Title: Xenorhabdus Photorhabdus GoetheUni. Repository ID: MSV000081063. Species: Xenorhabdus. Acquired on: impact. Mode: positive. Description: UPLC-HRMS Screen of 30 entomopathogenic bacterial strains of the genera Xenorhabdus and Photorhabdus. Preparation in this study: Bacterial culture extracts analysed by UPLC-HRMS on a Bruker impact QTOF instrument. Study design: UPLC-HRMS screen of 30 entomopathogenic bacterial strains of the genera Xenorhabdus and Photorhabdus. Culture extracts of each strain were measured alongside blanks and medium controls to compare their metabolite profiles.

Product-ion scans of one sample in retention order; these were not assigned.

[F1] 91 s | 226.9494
95.0425 30
95.8698 54
96.8627 44
96.9193 49
103.0520 93
109.8974 25
116.1469 71
119.0492 69
120.0805 84
133.0319 69
135.9109 30
136.9342 34
158.9635 999
159.9651 49
162.9196 54
176.9734 118
213.1083 34
224.2357 81

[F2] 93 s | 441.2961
120.0799 13
157.0826 258
157.1796 14
158.9629 14
167.0660 15
170.9998 15
185.0778 22
220.0868 27
226.9498 21
231.0804 25
232.9075 16
235.1184 15
247.0822 15
248.0220 19
300.7912 17
303.0941 21
315.1544 109
336.0426 32
381.0388 14
399.0518 31
439.2847 18
441.2975 999

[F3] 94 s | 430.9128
116.0675 216
140.0651 165
145.9623 228
147.0518 100
149.0214 999
157.0796 163
170.9762 127
185.0730 109
191.9700 186
199.0681 112
199.1420 121
219.0191 160
223.1241 136
241.9361 142
284.8905 106
285.0944 106
290.1437 115
303.1015 263
313.1726 163
318.1009 163
323.2288 115
323.2516 136

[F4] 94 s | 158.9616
95.0837 99
96.9608 112
98.9703 99
100.9407 150
102.0094 140
103.0523 319
104.0453 140
105.0671 121
115.0524 287
116.0481 179
117.0672 121
125.8945 109
126.9032 99
128.0645 182
129.0569 118
130.0639 999
131.0677 198
141.1038 105
143.0739 128
144.0773 322
155.0573 150
157.0750 128

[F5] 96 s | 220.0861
100.9660 30
105.0420 54
115.0528 42
115.9795 25
117.9352 40
120.0772 32
121.0251 23
129.9769 25
152.0596 21
165.0681 75
166.0730 57
166.9944 29
176.0614 21
189.0685 200
190.0775 139
191.0853 999
192.0918 310
193.0966 21
202.0752 30
204.0937 24

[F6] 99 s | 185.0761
95.9724 383
96.9375 178
97.9673 999
98.9591 202
100.9324 219
109.0390 117
113.9610 430
115.0527 491
116.9707 134
117.9329 199
118.9354 137
123.0883 114
126.9664 318
128.9374 517
130.0643 126
139.9820 158
144.0439 178
144.9203 131
145.0833 126
146.0553 114
165.9723 137
183.0914 520

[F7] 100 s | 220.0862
97.9677 22
107.0484 21
107.0821 22
115.0512 33
165.0693 115
189.0686 177
190.0762 138
191.0852 999
192.0907 353
193.0957 52
202.0773 23
203.0804 22
218.0740 23
220.0882 44

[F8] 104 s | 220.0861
103.0533 28
115.0522 48
120.0832 21
121.0636 28
165.0708 61
189.0695 159
190.0773 84
191.0853 999
192.0920 411
193.0941 84
194.0993 23
202.0791 26

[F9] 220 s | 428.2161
101.0700 43
183.1496 60
213.1255 58
217.1180 301
269.1057 118
296.1600 93
314.1701 264
315.1687 68
316.1464 42
324.6563 47
338.8466 42
356.1796 126
363.1781 47
366.1720 68
380.1705 440
380.6721 148
381.1714 76
397.1673 61
422.2132 999
422.8816 341
423.2151 105
428.2196 144

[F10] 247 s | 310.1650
104.0511 927
116.0689 54
120.0789 174
129.1012 178
130.0850 152
130.1031 36
147.1116 311
165.0653 87
181.0759 138
182.0788 36
217.1339 249
218.1393 42
226.1546 109
244.1647 999
245.1276 93
245.1485 101
245.1680 163
251.1208 37
279.1167 34
286.1637 59
300.1710 52
310.1652 34

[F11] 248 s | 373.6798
110.0686 88
114.0523 84
116.0689 181
120.0794 302
129.1010 422
130.0843 205
130.1042 115
136.0747 252
139.0888 103
147.1128 239
167.0822 797
178.0512 164
185.0786 186
195.0761 573
211.1432 222
216.0876 136
217.1320 343
226.1563 109
244.1655 999
245.1677 89
259.0744 138
341.6814 100

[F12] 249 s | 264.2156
95.0480 74
100.0738 76
110.0689 51
114.0898 999
116.0685 63
142.0848 227
150.1272 47
185.1641 56
190.0634 49
191.0850 335
192.0921 236
196.1320 78
202.0753 65
202.1898 55
203.0852 121
213.1587 77
217.0755 333
219.0867 66
220.0880 185
221.0918 61
245.0739 46
262.0973 335

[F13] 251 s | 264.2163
105.0682 113
114.0895 999
115.0935 103
120.0795 49
129.1013 48
130.0616 49
136.0508 46
142.0849 290
185.1644 178
190.0639 80
191.0858 200
192.0945 132
202.0779 64
202.1895 64
203.0833 47
204.0921 47
213.1590 89
217.0763 296
218.0794 96
219.0893 136
220.0888 197
262.0967 657

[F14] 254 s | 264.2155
105.0706 43
110.0702 64
114.0899 999
115.0935 93
129.0988 50
136.0755 61
142.0850 294
143.0874 42
150.1288 50
185.1646 115
190.0644 44
191.0850 146
192.0917 199
202.1913 51
203.0849 102
213.1617 181
217.0761 543
218.0793 135
219.0874 92
220.0881 129
221.0905 56
262.0966 634

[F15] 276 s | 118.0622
95.0489 65
96.0603 70
102.0445 65
103.0530 628
105.0444 89
107.8877 14
115.0628 32
116.0490 83
118.0635 999

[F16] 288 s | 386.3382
110.0693 378
116.0693 999
120.0797 530
129.1005 570
130.0478 225
130.0650 250
142.0966 332
143.1179 210
156.0716 198
156.0928 184
169.1342 454
173.1276 419
183.1488 239
185.1671 262
211.1420 204
217.1321 367
229.1553 285
244.1298 285
244.1644 493
245.1315 240
278.1531 359
341.2177 221

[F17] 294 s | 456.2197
98.0818 38
99.0898 331
100.0741 80
128.1056 112
141.1121 60
142.0965 96
156.1024 47
167.1538 26
195.1494 58
212.1755 100
237.1705 58
255.1809 27
269.1858 52
367.2703 160
368.2733 36
409.2918 496
410.2949 97
427.3022 999
428.3042 188

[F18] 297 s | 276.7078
95.0837 53
109.0626 31
109.0989 43
115.0516 30
120.0781 29
126.0901 42
129.1010 63
144.0788 29
190.0791 23
191.0863 50
192.0930 256
203.0856 164
203.1176 30
204.0921 48
205.1011 155
220.0882 999
220.1446 56
221.0947 37
231.0804 61
235.1120 180
262.1643 24
263.1049 53

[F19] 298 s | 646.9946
104.0507 154
120.0802 165
212.1399 222
244.1275 188
323.1702 511
331.1607 431
419.7196 426
420.2195 209
428.2129 999
429.2195 259
536.9478 240
558.7797 298
559.2814 384
559.7840 157
611.6486 159
616.8298 347
617.3332 283
643.8337 267
644.3389 314
644.8364 153
645.3550 348
646.9960 781

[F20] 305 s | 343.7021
112.0855 152
116.0690 93
120.0791 146
127.0853 43
140.0796 33
142.0963 363
155.0804 84
156.0935 125
157.1079 89
169.1078 190
183.1493 52
186.1349 90
197.1034 133
214.1298 557
215.1324 75
216.1343 33
217.1333 100
229.1541 999
230.1569 115
235.1079 60
310.1979 50
311.1832 146

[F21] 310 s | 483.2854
183.1487 90
211.1440 125
215.1388 999
216.1417 102
308.1965 54
316.1868 84
326.2441 43
341.7706 280
342.2722 125
342.7740 28
357.2981 55
367.2164 30
376.2213 43
391.2349 30
415.7433 30
417.7389 51
421.2805 29
424.7485 35
470.3823 44
474.2830 86
474.7824 41
483.2881 63

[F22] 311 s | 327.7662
100.1101 999
114.0897 366
120.0795 157
128.1061 178
142.0848 393
150.1284 92
156.1015 170
157.1373 240
185.1641 225
196.1325 167
199.1796 108
202.1912 553
210.1483 263
213.1591 246
227.1753 986
228.1781 86
235.1088 71
244.1295 100
255.1696 57
283.7177 347
284.2185 184
326.2428 239

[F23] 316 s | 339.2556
100.0741 38
100.1101 33
112.0855 31
114.0898 862
115.0926 55
116.0691 38
141.1120 87
142.0850 999
143.0882 78
185.1647 308
186.1678 33
196.1330 47
213.1597 419
214.1622 49
227.1827 78
239.1768 33
244.2130 377
245.2156 40
254.1971 35
255.1700 77
326.2433 457
327.2456 79

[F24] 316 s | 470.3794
120.0791 73
127.0843 29
129.1012 143
131.0848 29
155.0795 30
183.1486 43
217.1331 235
218.1370 32
220.0873 50
229.1541 999
230.1576 115
245.1281 117
257.1958 30
370.9419 66
371.2764 46
376.9456 147
377.2806 135
385.2924 113
385.7923 40
441.3174 42
441.8329 35
442.3322 29

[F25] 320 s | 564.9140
116.0681 27
129.1010 59
213.1232 24
217.1336 22
229.1546 39
244.1284 29
245.1265 23
257.1978 33
326.2052 24
332.2583 19
372.2721 32
372.9424 16
376.9452 30
377.2801 34
385.2899 45
385.7951 15
555.9122 24
556.4070 21
557.9061 39
558.4106 47
563.3214 16
564.9162 999

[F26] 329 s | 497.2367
116.0687 999
117.0727 89
129.1013 210
133.0604 78
136.0746 258
203.1026 162
215.1381 159
229.1544 88
230.0762 90
230.1132 330
233.1291 82
244.1298 132
257.1972 80
282.1810 110
358.1365 87
363.9482 103
365.9525 220
366.2868 114
369.9518 617
370.2864 255
385.2923 224
480.4892 200

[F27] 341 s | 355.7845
100.1103 999
101.1128 51
114.0897 673
128.1054 517
129.1021 129
141.1120 118
142.0847 709
143.0878 70
156.1005 510
185.1645 131
199.1801 213
213.1595 117
227.1757 318
241.1935 100
244.2124 340
255.1702 63
258.2276 183
326.2438 86
340.2593 258
341.2610 59
354.2738 225
355.7862 444

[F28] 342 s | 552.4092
116.0693 186
129.1005 242
136.0739 390
155.0802 239
183.1487 398
185.0913 127
211.1438 273
213.0857 241
215.1404 155
217.1329 227
230.1134 999
231.0971 626
235.1435 249
245.1279 152
252.1334 159
263.1387 197
326.2050 120
326.2434 247
337.2218 387
365.2176 258
385.2928 128
439.2929 156

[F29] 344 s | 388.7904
112.0853 227
114.0897 469
142.0850 999
143.0882 78
171.1491 161
185.1647 131
196.1329 137
199.1439 110
213.1593 199
220.1673 211
225.1707 207
227.1752 146
255.1698 170
276.7093 310
277.2103 93
312.2277 270
326.2433 543
327.2461 97
333.2514 240
333.7526 83
340.2588 183
357.2971 93

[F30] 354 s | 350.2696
95.0831 301
100.1093 161
109.0998 198
116.0688 279
120.0797 246
129.1003 999
142.0845 163
211.1413 182
237.1601 181
254.2106 263
257.1960 477
258.2005 187
267.2074 190
277.9666 252
294.8928 585
295.2222 206
336.2491 142
341.2638 195
344.9246 328
345.2556 362
346.2651 409
350.2711 720

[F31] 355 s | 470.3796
114.0903 66
129.1008 133
139.0853 648
140.0881 36
142.0855 93
220.0864 51
237.1591 999
238.1618 119
257.1983 46
374.2895 69
385.2921 72
385.7933 32
441.8342 35
456.2470 45
470.3801 55

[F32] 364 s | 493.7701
116.0691 999
117.0725 57
136.0743 195
155.0806 46
183.1484 54
217.1334 63
229.1545 47
235.1441 222
236.1463 26
245.1284 84
252.1343 41
263.1384 141
337.2231 172
360.1920 46
362.7049 33
365.2173 166
366.2204 32
379.6968 89
380.1977 36
399.2031 95
422.2401 39
480.2804 87

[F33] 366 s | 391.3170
100.1102 814
114.0894 144
128.1053 114
129.1012 170
142.0852 302
156.1003 185
196.1322 73
199.1796 84
202.1910 555
210.1483 195
213.1597 101
227.1755 510
234.1836 581
283.7180 97
290.7253 999
291.2270 325
326.2431 328
340.2594 609
341.2624 116
347.2676 734
347.7681 307
354.2748 298

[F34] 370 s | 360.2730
95.0836 57
109.0999 19
129.1009 249
180.9796 40
198.9911 22
257.1969 88
282.2408 28
289.2171 33
294.8925 94
295.2271 69
346.2573 19
348.9288 20
349.9320 21
350.9317 36
353.2650 19
354.2701 231
354.9380 64
355.2699 22
355.9373 72
356.2698 61
360.2743 999

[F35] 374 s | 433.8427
114.0899 87
142.0851 276
185.1643 82
196.1326 135
202.1911 393
213.1595 134
220.1674 372
227.1750 79
255.1696 64
276.7094 722
277.2108 238
277.7129 49
326.2431 599
327.2463 113
333.2514 999
333.7530 382
334.2544 90
340.2591 120
389.7935 650
390.2949 271
390.7960 78
433.8424 45

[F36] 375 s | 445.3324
112.0854 140
114.0899 209
142.0852 614
185.1647 171
196.1324 120
213.1597 266
220.1675 144
225.1705 242
227.1755 129
255.1700 166
276.7095 352
277.2115 110
326.2434 999
327.2462 166
333.2516 409
333.7535 157
340.2589 281
341.2614 55
389.7941 313
390.2949 132
439.3271 197
445.3323 52

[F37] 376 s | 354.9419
95.0841 368
101.1041 114
115.0856 230
119.0847 139
129.1013 999
130.1041 116
156.1002 122
243.1825 118
257.1974 397
282.2415 172
290.2195 508
294.8913 143
343.9253 237
344.9279 292
345.2610 230
349.9337 597
350.2650 462
350.9306 571
351.2646 539
354.9423 124

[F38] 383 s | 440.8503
100.1101 164
114.0899 78
142.0851 191
185.1649 55
196.1331 73
202.1911 296
210.1488 58
213.1596 89
220.1675 169
227.1752 222
276.7091 177
277.2108 58
283.7174 407
284.2188 126
326.2433 283
327.2469 53
340.2592 999
340.7609 290
341.2627 101
396.8010 424
397.3029 194
439.3277 90

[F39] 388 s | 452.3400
100.1101 27
112.0853 30
114.0896 205
142.0850 497
143.0881 35
185.1644 165
196.1329 53
213.1594 267
214.1622 25
227.1751 74
255.1700 134
276.7097 33
326.2432 999
327.2463 173
333.2514 28
340.2587 215
341.2620 32
348.7779 90
349.2796 33
357.2966 45
396.8009 56
439.3268 74

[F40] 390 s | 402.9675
129.1003 795
257.1970 238
276.7089 307
326.2429 309
333.2473 234
340.2575 244
369.9510 203
378.2858 263
378.9610 481
379.2935 346
380.2794 220
383.9672 999
384.2996 272
385.2914 559
394.2884 196
396.3040 189
398.9653 978
399.3010 708
399.9549 205
400.2920 678
400.9590 297
402.9695 899

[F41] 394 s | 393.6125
95.0834 300
116.0690 306
129.1008 965
131.1166 404
220.1669 560
244.2025 479
257.1974 411
276.7081 692
326.2437 466
333.2516 907
363.9462 274
369.9522 809
370.2865 406
372.9459 295
373.2801 267
378.9495 999
379.2882 377
385.2911 968
385.7935 295
388.3055 364
389.9496 483
390.2822 278

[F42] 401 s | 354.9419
95.0841 460
109.0999 285
119.0849 168
129.1009 999
130.0641 344
130.1026 163
143.1167 163
151.0856 254
153.1241 153
231.0781 353
241.1322 300
257.1967 356
258.1971 202
268.2293 154
294.8874 254
295.2302 186
324.2265 195
340.9216 169
341.0004 187
344.9210 156
349.2504 208
354.9399 177

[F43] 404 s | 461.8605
100.1101 131
114.0898 202
142.0849 536
143.0889 37
156.1006 42
185.1643 161
196.1326 39
213.1591 254
227.1749 121
255.1697 119
269.1853 43
326.2432 999
327.2459 160
340.2590 452
341.2615 78
354.2738 62
355.7850 95
356.2873 44
371.3128 36
439.3271 58
453.3430 59
461.8615 195

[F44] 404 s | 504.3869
114.0899 29
116.0683 26
142.0853 83
185.1644 61
196.1323 71
213.1590 181
227.1752 30
326.2430 999
327.2465 187
328.2476 22
340.2592 66
392.9675 22
398.3116 83
439.3264 226
440.3311 55
453.3411 48

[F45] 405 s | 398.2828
95.0842 48
96.0788 43
97.0986 49
101.1057 68
109.0997 48
112.0738 115
114.0898 70
115.0861 43
129.1009 999
130.0638 70
130.1030 107
142.0863 49
205.1314 64
212.1775 44
213.1608 43
222.1592 40
223.1450 38
257.1967 220
285.1927 62
376.7790 44
385.2914 129
386.2946 41

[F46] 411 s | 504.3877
100.1101 32
114.0899 77
116.0695 36
129.1010 63
142.0849 253
185.1641 89
196.1315 45
213.1590 169
225.1702 31
227.1748 66
255.1693 36
276.7097 46
326.2434 999
327.2465 170
333.2513 41
340.2594 87
388.3054 133
389.7954 28
439.3279 152
440.3309 39
453.3424 42
504.3857 68

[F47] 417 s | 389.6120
115.0847 190
129.1008 999
144.0430 182
257.1966 332
312.2889 275
359.9482 239
364.2847 196
365.9527 551
366.2869 169
368.9470 438
369.2804 423
370.2892 918
374.9494 758
375.2831 417
378.2843 586
378.7870 269
379.9556 357
382.2999 198
383.7685 233
385.2920 658
385.7943 182
387.9438 237

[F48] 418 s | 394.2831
129.1017 358
257.1977 116
276.7093 89
312.2885 99
326.2436 81
333.2517 82
364.2860 146
370.2901 458
370.9599 91
373.9532 141
374.2883 217
378.9511 124
379.9557 249
380.2888 67
383.9550 88
385.2921 283
385.7932 117
388.2831 68
390.2831 121
390.7767 74
392.2842 213
394.2846 999

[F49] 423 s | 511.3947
100.1098 68
114.0896 116
116.0688 46
142.0850 361
185.1650 117
196.1343 48
213.1598 176
227.1753 104
255.1698 58
326.2435 999
327.2461 173
333.2523 88
340.2595 336
341.2628 81
396.8002 76
397.3022 51
413.7946 51
439.3267 124
453.3421 138
453.8468 43
467.3581 62
511.3969 99

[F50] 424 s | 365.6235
95.0838 113
101.1059 46
105.0326 53
109.1007 53
110.0686 49
111.0884 44
112.0734 70
114.0891 52
117.0546 39
129.1005 999
130.0648 75
130.1029 58
139.0858 66
146.1272 45
151.0846 89
205.1342 54
213.1631 38
220.1440 45
222.1587 82
238.1560 45
257.1989 180
285.1923 60

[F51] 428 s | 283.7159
115.0526 44
129.1011 130
137.0687 41
151.0857 44
167.0597 173
185.0711 65
191.0857 40
192.0928 305
193.0966 40
195.0556 79
203.0857 166
204.0924 60
205.1010 155
206.1045 40
213.0654 39
220.0881 999
221.0914 167
231.0793 39
235.1107 139
238.0967 144
257.1976 34
263.1052 31

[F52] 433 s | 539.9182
116.0695 296
129.1009 356
132.1008 646
142.0857 290
151.0855 480
159.0910 272
202.1906 241
213.1605 229
245.1853 232
326.2432 999
387.7255 270
413.1812 699
414.1842 267
431.1937 355
436.9738 249
439.3252 571
446.3096 229
459.9754 286
462.9889 340
512.2493 602
513.2534 257
530.2592 368

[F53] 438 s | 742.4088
116.0691 858
129.1004 565
130.0647 263
159.0927 610
213.1186 344
215.1329 254
229.1599 324
231.1668 257
257.1963 999
266.1181 257
312.1355 254
326.2451 456
340.2594 450
367.1351 527
395.1683 427
439.3287 257
494.2380 642
565.9199 235
568.8489 247
582.9570 292
583.4615 280
740.4578 238

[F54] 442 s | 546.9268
114.0894 80
116.0687 84
129.0996 98
142.0845 300
185.1644 104
201.1235 96
202.1911 257
213.1594 237
227.1756 151
326.2433 999
327.2455 225
333.2518 93
340.2590 354
343.1969 73
389.7939 207
390.2967 103
439.3264 229
446.3340 467
446.8362 156
453.3438 186
502.8756 147
546.9283 77

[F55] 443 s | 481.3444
114.0901 254
129.1001 100
142.0850 999
143.0878 59
174.0544 36
185.1650 196
196.1319 45
213.1592 296
227.1744 217
255.1703 189
257.1969 52
276.7091 57
326.2426 967
327.2461 168
340.2587 298
341.2619 63
375.2695 132
375.7710 48
410.2793 77
439.3276 74
453.3412 46
481.3462 403

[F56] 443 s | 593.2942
116.0694 751
129.1015 150
136.0746 433
147.0427 57
159.0914 67
174.0916 62
192.1026 60
202.0860 174
204.1386 59
234.1121 75
249.1593 62
257.1963 61
262.1063 93
279.1338 999
280.1369 178
287.1744 500
288.1784 108
315.1704 469
316.1747 102
317.1490 265
478.2307 116
593.2969 126

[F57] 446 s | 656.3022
129.1005 161
159.0923 173
160.0957 57
185.1644 72
187.1070 60
196.1330 83
213.1599 236
225.1230 115
243.1320 91
314.2086 59
326.2438 920
327.2461 174
329.1813 91
342.2022 124
373.1723 65
439.3260 695
440.3306 193
441.2677 69
442.2650 58
559.2480 63
612.2786 67
656.3035 999

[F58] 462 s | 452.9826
129.1012 82
174.0543 32
210.1473 47
221.0946 29
312.2882 31
326.2430 155
327.2472 30
382.7848 74
431.9528 51
440.9785 27
441.3109 27
446.3090 45
446.9800 204
447.3139 142
448.3145 26
448.9811 60
449.3102 48
449.9806 34
450.3159 38
450.9785 101
451.3051 56
452.9843 999

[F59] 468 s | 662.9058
142.0849 36
171.1488 28
196.1321 41
199.1436 53
227.1752 22
312.2277 999
313.2303 193
314.2337 27
342.2024 20
425.3115 479
426.3145 142
427.3185 22
538.3956 144
539.3986 56

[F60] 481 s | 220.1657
97.9664 112
103.0507 73
105.0687 145
111.0833 70
114.0901 75
115.0050 73
116.9864 68
121.0632 167
122.0313 84
135.0409 152
146.0596 70
146.9559 75
149.0222 162
149.0462 90
150.1267 84
161.1337 73
165.0559 373
171.0992 66
191.0844 999
191.1141 66
192.0921 810
203.0820 66

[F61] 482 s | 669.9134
196.1329 38
213.1591 59
326.2431 999
327.2465 124
439.3271 510
440.3304 84
552.4111 174
553.4142 39

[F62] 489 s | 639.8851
102.0661 129
124.0787 129
129.1007 259
131.0872 86
133.0847 287
144.1016 104
168.1064 85
172.0970 96
177.1109 162
211.1070 180
221.1382 94
229.1169 134
300.1913 429
314.1711 94
328.1862 999
329.1850 203
427.2541 596
428.2562 172
525.8311 107
554.3419 185
630.8816 79
639.8832 120

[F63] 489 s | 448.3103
105.0326 55
109.0990 54
129.1010 226
151.0857 55
221.0957 106
227.1741 62
257.1977 72
276.7089 55
292.2634 73
310.2739 143
326.2441 78
372.9156 66
439.3188 55
441.9745 66
442.3083 209
442.9786 172
443.3598 75
444.3093 104
445.3190 66
445.9825 167
446.3106 364
448.3131 999
